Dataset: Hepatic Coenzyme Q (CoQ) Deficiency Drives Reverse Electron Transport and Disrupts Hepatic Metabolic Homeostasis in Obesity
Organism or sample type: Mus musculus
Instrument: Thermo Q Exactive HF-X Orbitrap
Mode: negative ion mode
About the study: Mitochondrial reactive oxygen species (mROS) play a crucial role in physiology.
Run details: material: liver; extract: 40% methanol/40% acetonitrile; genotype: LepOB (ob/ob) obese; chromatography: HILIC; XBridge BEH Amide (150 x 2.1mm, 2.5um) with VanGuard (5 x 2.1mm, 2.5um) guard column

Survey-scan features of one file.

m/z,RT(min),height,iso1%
196.073,4.54,9.4e4,15
140.987,4.54,2.7e4,-
535.080,4.54,2.2e4,-
102.056,4.54,1.8e4,-
287.052,4.58,5.9e4,-
165.041,4.58,3.6e4,-
111.020,4.58,2.2e4,-
128.072,4.60,2.7e4,-
170.080,4.60,1.6e4,-
123.982,4.62,1.4e5,-
157.123,4.62,1.2e5,-
212.091,4.62,1.2e5,-
376.968,4.62,6.6e4,-
176.984,4.62,6.2e4,-
277.084,4.62,4.3e4,-
74.033,4.62,4.2e4,-
269.964,4.62,3.9e4,-
246.981,4.62,3.1e4,-
114.936,4.62,2.4e4,-
120.017,4.62,2.4e4,-
254.961,4.62,2.4e4,-
351.967,4.62,2.3e4,-
393.978,4.62,2.3e4,-
241.977,4.62,1.9e4,-
359.087,4.62,1.8e4,-
246.848,4.62,1.6e4,-
122.033,4.62,1.6e4,-
173.958,4.64,7.6e4,-
236.953,4.64,3.5e4,-
416.961,4.64,2.9e4,-
236.916,4.64,2.8e4,-
604.989,4.64,2.8e4,-
208.985,4.66,1.4e5,-
219.176,4.66,3.5e4,-
185.155,4.66,2.1e4,-
145.014,4.66,1.7e4,-
105.955,4.69,1.0e5,-
157.872,4.69,7.7e4,-
123.057,4.69,5.6e4,-
523.965,4.69,3.9e4,-
